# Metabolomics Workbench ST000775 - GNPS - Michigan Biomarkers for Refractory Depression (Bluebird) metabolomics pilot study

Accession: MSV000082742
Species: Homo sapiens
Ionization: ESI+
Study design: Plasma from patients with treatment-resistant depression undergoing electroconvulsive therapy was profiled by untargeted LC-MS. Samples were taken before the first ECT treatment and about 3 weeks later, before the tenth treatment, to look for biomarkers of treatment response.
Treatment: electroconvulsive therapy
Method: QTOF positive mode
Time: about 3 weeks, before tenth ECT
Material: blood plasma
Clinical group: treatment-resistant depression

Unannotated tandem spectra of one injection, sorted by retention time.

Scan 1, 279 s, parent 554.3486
strong (>30%): 217.0194 554.3439
medium (5-30%): 371.1014 355.0673 281.0478 360.3330 267.0121 223.0740
weak (<5%): 266.9895 436.3131 436.2992

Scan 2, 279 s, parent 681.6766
strong (>30%): 344.3501 664.4563 608.3951 496.2613
medium (5-30%): 621.4186 552.3193 681.6779 552.3378 621.4370 621.3954 619.4232 664.4264
weak (<5%): 551.3253 195.0258 195.0346

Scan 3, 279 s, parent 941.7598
strong (>30%): 941.7607 657.4758 924.7416
medium (5-30%): 175.1347 233.1761
weak (<5%): 349.2542 291.2167 407.2965 117.0912

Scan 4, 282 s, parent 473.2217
strong (>30%): 417.1591 473.2215
medium (5-30%): 361.0963 147.0209 165.0308 305.0343 229.0025
weak (<5%): 147.1169 210.9921

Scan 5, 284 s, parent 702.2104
strong (>30%): 702.2098 355.0693 371.1023 445.1234 429.0865 643.2930 644.2943
medium (5-30%): 341.0149 281.0495 667.1747 267.0019 223.0656 297.0821 207.0322
weak (<5%): 299.0662 685.1674 223.0525 147.0658 503.1244 73.0481 548.8781

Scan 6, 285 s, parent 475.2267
strong (>30%): 419.1683 475.2263 418.1818
medium (5-30%): 418.1563 362.1879 210.9929 165.0264 148.0296 362.1114 147.0204 419.2605 361.1006 420.2715 417.1892 295.1886 363.0918 417.1483 417.1635 363.1144 361.0795
weak (<5%): 147.1160 57.0718 305.0332

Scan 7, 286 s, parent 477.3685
strong (>30%): 417.1595 335.1787 361.0970
medium (5-30%): 279.1172 223.0528 271.2070 305.0331 215.1440
weak (<5%): 213.1656 243.1774

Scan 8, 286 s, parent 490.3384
strong (>30%): 473.3203 361.1942 417.2605
medium (5-30%): 305.1316 249.0699

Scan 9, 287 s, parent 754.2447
strong (>30%): 621.3079 694.3623 754.2549
medium (5-30%): 623.3229 695.2407 133.0937 695.2687 694.3409 650.3464 134.0811
weak (<5%): 116.1176 565.2590

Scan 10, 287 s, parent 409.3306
strong (>30%): 409.3283 179.1079
medium (5-30%): 165.0863 307.2285 163.0768 279.1922 392.3011 71.0885 247.1789 151.0755 321.2524 201.1301 149.0235 257.1820 251.1739 237.1481 195.1081 177.0862 167.1050 150.0255 149.0331 233.1606 191.1102 177.0973 173.1082
weak (<5%): 57.0716 293.2036

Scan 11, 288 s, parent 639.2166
strong (>30%): 622.3118 566.2497 510.1874
medium (5-30%): 509.1845 621.3105 565.2479 454.1267 336.1811 453.1231 335.1778 279.1154 272.2094 223.0524 280.1188 623.9487 271.2061
weak (<5%): 624.1429 224.0556 623.7336 623.3622 624.3284 620.3240 215.1437 397.0611

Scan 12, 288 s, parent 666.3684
strong (>30%): 666.3683 621.3115
medium (5-30%): 509.1896 565.2487
weak (<5%): 622.3115 453.1252 510.1916 279.1150 433.1544 223.0503

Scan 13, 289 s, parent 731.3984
strong (>30%): 731.3937 111.0920
medium (5-30%): 713.5095
weak (<5%): 184.0757 301.1152 696.5510 673.5205 643.2806 643.2972 111.0629

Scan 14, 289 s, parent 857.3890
strong (>30%): 237.0830 857.3893
medium (5-30%): 195.0354

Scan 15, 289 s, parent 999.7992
strong (>30%): 999.8063 715.5198
medium (5-30%): 982.7699 233.1762 175.1305
weak (<5%): 291.2143 581.4181 291.2246 643.2981

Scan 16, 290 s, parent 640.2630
strong (>30%): 623.3155 567.2548
medium (5-30%): 511.1916 510.1898 622.3148 566.2531 455.1292 454.1275 336.1816
weak (<5%): 280.1190 509.1830 337.1842 223.0528 279.1152 272.2098 224.0562

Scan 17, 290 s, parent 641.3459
strong (>30%): 624.3201
medium (5-30%): 641.3475 512.1949 568.2565 511.1902 623.3142 567.2561
weak (<5%): 456.1312 510.1898 455.1288

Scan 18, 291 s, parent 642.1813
strong (>30%): 625.3204
medium (5-30%): 624.3181 569.2582 512.1931 513.1948 568.2503
weak (<5%): 511.1983 456.1305

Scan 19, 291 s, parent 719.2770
strong (>30%): 719.2776 184.0743
medium (5-30%): 701.5652
weak (<5%): 717.2510 659.2669 465.3494 463.3269

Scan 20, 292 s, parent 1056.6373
strong (>30%): 621.3094 638.3360
medium (5-30%): 1056.6478 565.2505
weak (<5%): 509.1827

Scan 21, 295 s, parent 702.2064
strong (>30%): 702.2145 355.0715 371.1026 429.0900 445.1212 184.0738
medium (5-30%): 341.0193 643.2928 281.0522 644.2908 223.0641 667.1790 266.9992 297.0853
weak (<5%): 207.0327 651.1404 519.1374 315.0938 285.0133 359.0272 685.1896 147.0654

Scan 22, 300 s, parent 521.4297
strong (>30%): 521.4283
medium (5-30%): 59.0629 195.0372 417.1575
weak (<5%): 184.0744 503.3288 116.9674 461.3277 335.1681 147.0228 223.0536 504.2927 361.0914 229.0073 327.2655 486.8692 463.2254 417.0718 398.9421 383.0389 342.9727 336.9927 88.0802 305.0577 504.4437 486.2792 271.2052 210.9904 461.2910 313.0229 104.1060

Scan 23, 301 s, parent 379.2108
strong (>30%): 214.9525 256.9941
medium (5-30%): 280.0933 279.0993 258.9450 217.0138 196.9458 256.9694 217.0217 172.9437 318.9758 149.0215 154.9307 232.0750 379.2124 362.2218 154.9418 59.0779 59.0643 198.9566 149.0307 57.0759
weak (<5%): 300.8758 257.9639 59.0530

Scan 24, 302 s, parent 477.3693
strong (>30%): 477.3699 59.0629
medium (5-30%): 417.1565 335.1760 417.1810 271.2051 195.0417 361.0884
weak (<5%): 215.1450 305.0413

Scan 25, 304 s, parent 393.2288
strong (>30%): 376.2606 149.0233
medium (5-30%): 151.0289 363.2575 150.0233 195.0310 272.9620 375.3419 253.0809
weak (<5%): 128.9542 222.9453 169.0502 167.0268 134.9776 293.1813 292.1986

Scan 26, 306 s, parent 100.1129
strong (>30%): 55.0572 83.0874 100.1142

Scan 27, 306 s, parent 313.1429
strong (>30%): 149.0242 91.0548 205.0845
medium (5-30%): 119.0892 296.2026 239.0739
weak (<5%): 65.0486

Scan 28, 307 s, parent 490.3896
strong (>30%): 490.3945 100.1137 237.0846 195.0424
medium (5-30%): 457.3794 133.0886 113.0596 361.1967 249.0692 163.1275 455.3277

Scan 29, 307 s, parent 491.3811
strong (>30%): 491.3846 59.0632
weak (<5%): 435.2194 195.0433 474.3228 100.1131 116.9746 392.2956

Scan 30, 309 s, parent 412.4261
strong (>30%): 293.0066 217.0174 59.0627 218.0234 232.9813 412.4279 100.1108 311.0282 352.0411
medium (5-30%): 146.8744 250.9822 218.1892 395.3941 137.1331 352.0250 150.0255 292.0101 311.0000
weak (<5%): 148.8927 57.0342 83.0877 292.9792 292.0222

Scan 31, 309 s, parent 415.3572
strong (>30%): 415.3539 151.0736 341.3141
medium (5-30%): 221.0909 191.1086 205.1210 85.0659 177.0915 397.3035 303.0907 295.1974 257.2490 364.7333 351.3202 234.9669
weak (<5%): 359.3344 118.9833 59.0637 355.7406 165.0852 161.0948 123.0829

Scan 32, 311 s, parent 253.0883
strong (>30%): 195.0363 116.9683 59.0627
medium (5-30%): 253.0886 134.9783
weak (<5%): 114.9528

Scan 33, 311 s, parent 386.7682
strong (>30%): 348.2470 357.2531 369.0402
medium (5-30%): 348.7450 195.0416 357.7516 327.0861 116.9791 370.1309 369.4008
weak (<5%): 222.0191 193.0246

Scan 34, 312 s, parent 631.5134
strong (>30%): 376.2631 614.4677
medium (5-30%): 253.0886 358.2524 572.3843 195.0332 512.4313 530.4194 302.1901 437.2032
weak (<5%): 59.0606 357.1112 614.5081 572.4104

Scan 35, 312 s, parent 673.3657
strong (>30%): 195.0357 513.4281 184.0799 177.1164
medium (5-30%): 479.3747 59.0655 427.0159

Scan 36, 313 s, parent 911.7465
strong (>30%): 599.4355 911.7548
medium (5-30%): 894.7358 894.7062 175.1353
weak (<5%): 233.1758 894.6807 407.2982 349.2550 117.0926 291.2155 894.8031

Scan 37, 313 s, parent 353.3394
strong (>30%): 232.9835 293.0070
medium (5-30%): 250.9990 148.8874 69.0703 285.2815 146.8705 311.0178
weak (<5%): 190.8996 293.9977 233.9851 184.0773 310.9990

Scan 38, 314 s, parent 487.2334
strong (>30%): 417.1598 487.2369
medium (5-30%): 427.0058 147.0203 361.1047 147.1148
weak (<5%): 165.0283 324.9181 210.9879 305.0296 232.9859

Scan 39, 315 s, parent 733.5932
strong (>30%): 184.0726 675.5435
weak (<5%): 465.3589 715.5596 673.3822 124.9959 715.5897

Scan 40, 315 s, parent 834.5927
strong (>30%): 834.5887 816.5762 492.4767
medium (5-30%): 264.2684 510.4855 474.4674 236.2366
weak (<5%): 654.5341 462.4623
